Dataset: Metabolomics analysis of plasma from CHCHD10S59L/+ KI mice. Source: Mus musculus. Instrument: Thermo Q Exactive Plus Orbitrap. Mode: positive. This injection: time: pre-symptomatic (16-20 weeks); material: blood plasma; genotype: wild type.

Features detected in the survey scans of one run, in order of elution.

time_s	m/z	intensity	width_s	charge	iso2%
539	302.208	3.1e5	3	1	-
539	607.390	4.6e5	3	-	-
539	186.113	4.4e5	4	-	-
539	88.040	4.0e5	4	-	-
540	303.885	1.4e6	1	-	-
540	186.957	5.9e5	2	-	-
540	128.951	5.3e5	6	-	-
540	200.973	5.3e5	2	-	-
540	169.978	3.8e5	5	-	-
540	158.962	3.6e5	2	-	-
540	143.959	3.0e5	8	-	-
540	182.962	2.8e5	7	-	-
540	60.045	6.7e5	6	-	-
540	141.984	3.2e5	7	-	-
541	106.050	2.1e6	4	1	-
541	692.416	8.5e5	9	1	-
541	437.314	4.1e5	4	1	-
541	666.400	4.1e5	9	1	-
541	202.119	2.7e5	22	-	-
542	223.989	1.3e6	8	-	-
542	83.061	1.2e6	34	1	-
542	282.280	9.0e5	3	1	-
542	210.161	3.7e5	4	-	-
542	113.072	3.3e5	7	-	-
542	111.056	3.2e5	8	-	-
542	143.082	3.1e5	8	-	-
542	181.989	2.8e5	7	-	-
542	296.259	1.3e6	4	-	-
542	446.248	8.5e5	2	1	-
542	758.573	5.5e5	2	1	-
542	280.264	4.4e5	5	1	-
542	186.981	3.0e5	7	-	-
542	184.986	8.7e5	7	-	-
542	139.988	7.6e5	7	-	-
542	527.851	4.7e5	14	-	-
542	261.145	4.4e5	4	1	-
543	238.100	1.0e6	7	-	-
543	240.097	3.3e5	6	-	-
543	305.133	3.0e5	4	-	-
543	375.211	1.9e6	4	1	3
